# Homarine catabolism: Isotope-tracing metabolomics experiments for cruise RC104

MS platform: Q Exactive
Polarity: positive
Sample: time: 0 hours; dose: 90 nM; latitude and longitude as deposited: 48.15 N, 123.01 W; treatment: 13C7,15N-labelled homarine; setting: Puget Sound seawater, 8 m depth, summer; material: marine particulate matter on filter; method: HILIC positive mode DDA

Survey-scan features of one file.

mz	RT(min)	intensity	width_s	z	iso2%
186.9608	12.37	7.2e3	15	-	-
382.0649	12.39	2.6e4	18	-	-
168.0783	12.39	1.9e4	23	-	-
219.0974	12.39	1.8e4	15	-	-
158.1540	12.39	7.0e3	21	-	-
144.0655	12.42	2.3e4	16	-	-
98.0604	12.42	9.0e3	24	-	-
324.9677	12.42	7.0e3	12	-	-
112.0872	12.42	6.9e3	15	-	-
89.0602	12.42	6.7e3	18	-	-
522.2028	12.44	3.8e4	36	-	-
280.9987	12.44	8.5e3	11	-	-
134.0964	12.44	7.1e3	47	-	-
95.0496	12.46	3.6e4	15	-	-
265.0796	12.46	3.1e4	20	-	-
213.0984	12.46	3.0e4	32	-	-
113.0712	12.46	1.4e4	25	-	-
205.1183	12.46	7.2e3	12	-	-
124.9998	12.46	6.9e3	10	-	-
63.0641	12.46	6.6e3	10	-	-
252.1440	12.48	4.0e4	6	-	-
142.0478	12.48	1.8e4	6	-	-
245.1131	12.48	1.1e4	19	-	-
74.0331	12.48	1.1e4	23	-	-
182.0279	12.48	7.5e3	30	-	-
275.0908	12.48	7.2e3	32	-	-
118.0351	12.50	3.0e4	78	-	-
145.0607	12.50	1.5e4	19	-	-
544.9374	12.50	8.2e3	18	-	-
133.0634	12.50	7.7e3	66	-	-
304.9929	12.50	7.5e3	11	-	-
394.0064	12.50	7.3e3	10	-	-
210.0583	12.53	8.8e3	26	-	-
218.1497	12.53	8.4e3	13	-	-
165.0303	12.53	7.8e3	28	-	-
83.0177	12.53	7.8e3	18	-	-
280.0018	12.53	7.7e3	24	-	-
255.9623	12.53	7.4e3	18	-	-
183.0323	12.55	1.1e4	44	-	-
264.0898	12.55	9.2e3	11	-	-
273.1265	12.55	7.2e3	12	-	-
268.9770	12.55	7.2e3	12	-	-
123.3941	12.58	1.4e4	53	-	-
313.1431	12.58	1.3e4	67	-	-
116.1072	12.58	1.0e4	44	-	-
418.9518	12.58	9.3e3	6	-	-
390.9395	12.58	7.1e3	17	-	-
215.0886	12.60	1.5e4	21	-	-
663.8611	12.60	9.2e3	15	-	-
123.0556	12.60	7.9e3	16	-	-
125.0470	12.60	7.8e3	17	-	-
107.0607	12.60	7.7e3	24	-	-
230.2477	12.60	7.4e3	21	-	-
304.9367	12.60	7.0e3	36	-	-
198.1277	12.62	9.8e3	25	-	-
329.9639	12.62	7.8e3	17	-	-
120.1021	12.65	1.1e4	28	-	-
290.2687	12.65	8.2e3	63	-	-
269.9738	12.65	6.9e3	11	-	-
205.0818	12.65	6.7e3	7	-	-
123.0653	12.67	1.1e4	89	-	-
178.1225	12.67	1.1e4	72	-	-
500.9483	12.67	8.5e3	10	-	-
127.0866	12.67	8.1e3	49	-	-
470.9379	12.67	7.2e3	17	-	-
669.8652	12.67	7.1e3	10	-	-
197.0406	12.69	1.4e4	26	-	-
88.0398	12.69	1.3e4	22	-	-
177.0508	12.69	9.3e3	15	-	-
217.1069	12.69	7.2e3	14	-	-
201.0345	12.69	7.1e3	15	-	-
104.9081	12.69	6.6e3	21	-	-
649.8821	12.71	7.1e3	14	-	-
142.0037	12.71	6.8e3	15	-	-
142.0479	12.76	1.4e4	18	-	-
223.0562	12.76	7.7e3	15	-	-
131.0815	12.76	7.1e3	14	-	-
117.1024	12.76	7.1e3	25	-	-
238.0671	12.79	1.4e4	21	-	-
112.0508	12.79	1.1e4	31	-	-
103.0869	12.79	9.6e3	42	-	-
524.8961	12.79	9.0e3	8	-	-
169.0470	12.79	8.1e3	18	-	-
145.0971	12.79	7.7e3	15	-	-
684.2553	12.81	2.4e4	33	-	-
236.1127	12.81	1.3e4	25	-	-
277.0433	12.81	1.1e4	25	-	-
171.1855	12.81	9.1e3	66	-	-
165.1466	12.81	8.1e3	63	-	-
104.0372	12.81	7.4e3	32	-	-
208.0734	12.81	7.0e3	22	-	-
236.0167	12.83	1.1e4	17	-	-
336.3257	12.83	9.2e3	32	-	-
153.0506	12.83	8.4e3	87	-	-
130.1340	12.83	8.1e3	29	-	-
87.0558	12.83	6.9e3	22	-	-
162.9844	12.86	1.4e4	11	-	-
115.0949	12.86	8.2e3	13	-	-
260.0528	12.86	7.7e3	8	-	-
84.0450	12.86	7.5e3	15	-	-
162.9290	12.86	7.3e3	22	-	-
165.0508	12.86	7.3e3	27	-	-
426.9481	12.86	6.8e3	8	-	-
190.0481	12.86	6.6e3	25	-	-
140.0106	12.88	1.7e4	24	-	-
354.9774	12.88	1.1e4	98	-	-
315.0036	12.88	9.9e3	95	-	-
243.0163	12.88	9.7e3	69	-	-
225.9840	12.88	9.4e3	92	-	-
544.9375	12.88	8.7e3	8	-	-
261.1431	12.88	7.5e3	10	-	-
83.0159	12.90	3.4e4	8	-	-
304.2479	12.90	1.2e4	54	-	-
123.0552	12.90	1.1e4	33	-	-
374.9619	12.90	7.7e3	20	-	-
112.0872	12.90	7.2e3	13	-	-
502.9144	12.92	1.3e4	81	-	-
846.3069	12.92	1.2e4	24	-	-
99.9877	12.92	1.1e4	60	-	-
74.0329	12.92	8.3e3	20	-	-
417.1599	12.92	8.0e3	15	-	-
124.0063	12.92	7.7e3	23	-	-
439.1295	12.92	7.6e3	13	-	-
277.1393	12.95	2.7e4	17	-	-
141.0220	12.95	7.9e3	42	-	-
226.0341	12.95	7.7e3	7	-	-
414.9803	12.97	1.8e4	128	1	-
123.3942	12.97	1.5e4	16	-	-
101.0281	12.97	8.5e3	11	-	-
104.0307	12.97	7.5e3	11	-	-
240.1422	12.97	7.4e3	78	-	-
284.9878	12.99	4.0e4	187	-	-
325.0429	12.99	1.2e4	25	-	-
224.9872	12.99	8.9e3	22	-	-
97.0013	12.99	6.6e3	8	-	-
304.9928	13.02	1.0e4	10	-	-
277.1029	13.02	8.0e3	16	-	-
454.9602	13.02	7.5e3	30	-	-
113.0712	13.02	6.8e3	20	-	-
307.9561	13.04	1.5e4	86	-	-
91.5428	13.04	8.5e3	10	-	-
170.0117	13.07	3.3e4	23	-	-
338.0901	13.07	1.3e4	16	-	-
219.0473	13.07	7.8e3	39	-	-
312.0160	13.07	7.4e3	42	-	-
217.1069	13.07	7.3e3	24	-	-
289.9580	13.07	7.0e3	11	-	-
440.1159	13.09	1.3e4	17	-	-
409.9839	13.09	9.1e3	46	-	-
525.8933	13.09	8.3e3	21	-	-
394.0066	13.09	8.0e3	28	-	-
117.1137	13.09	7.4e3	61	-	-
142.1226	13.09	7.3e3	25	-	-
115.0949	13.11	7.0e3	22	-	-
120.0327	13.14	7.4e3	29	-	-
501.9133	13.16	2.0e4	102	-	-
81.5211	13.18	1.4e4	41	-	-
254.9987	13.18	1.2e4	184	-	-
280.0018	13.18	9.5e3	71	-	-
286.9853	13.18	8.2e3	31	-	-
303.1772	13.21	1.3e4	23	-	-
648.8845	13.21	8.8e3	116	-	-
269.9738	13.21	8.6e3	48	-	-
131.0816	13.21	7.2e3	23	-	-
158.0148	13.23	4.2e4	133	-	-
142.0479	13.23	1.7e4	13	-	-
498.9500	13.23	1.4e4	85	-	-
170.0269	13.23	7.7e3	29	-	-
158.1539	13.23	7.4e3	16	-	-
127.0866	13.23	7.3e3	77	-	-
82.0532	13.23	7.0e3	11	-	-
212.9858	13.26	2.7e4	128	-	-
215.0887	13.26	1.6e4	50	-	-
517.8910	13.26	1.2e4	73	-	-
418.9516	13.26	1.1e4	22	-	-
183.0325	13.26	9.5e3	70	-	-
256.9755	13.26	8.1e3	13	-	-
226.1800	13.26	7.7e3	53	-	-
117.1024	13.26	7.0e3	26	-	-
247.9603	13.28	2.1e4	88	-	-
335.0734	13.28	1.8e4	15	-	-
115.0602	13.28	1.8e4	37	-	-
123.3942	13.28	1.3e4	25	-	-
304.9367	13.28	1.1e4	63	-	-
163.5244	13.28	9.5e3	41	-	-
116.1072	13.28	9.0e3	27	-	-
649.8817	13.28	8.3e3	31	-	-
154.0048	13.28	7.1e3	10	-	-
308.1159	13.30	2.2e4	16	-	-
96.0449	13.30	1.1e4	46	-	-
426.9479	13.30	9.2e3	24	-	-
101.0349	13.30	8.1e3	39	-	-
499.9515	13.30	7.7e3	16	-	-
229.1990	13.30	7.1e3	30	-	-
212.9383	13.33	1.1e4	64	-	-
184.0373	13.33	1.0e4	178	-	-
162.9290	13.33	7.7e3	16	-	-
186.9439	13.33	7.0e3	31	-	-
396.9698	13.35	3.7e4	189	-	-
496.9172	13.35	2.0e4	117	-	-
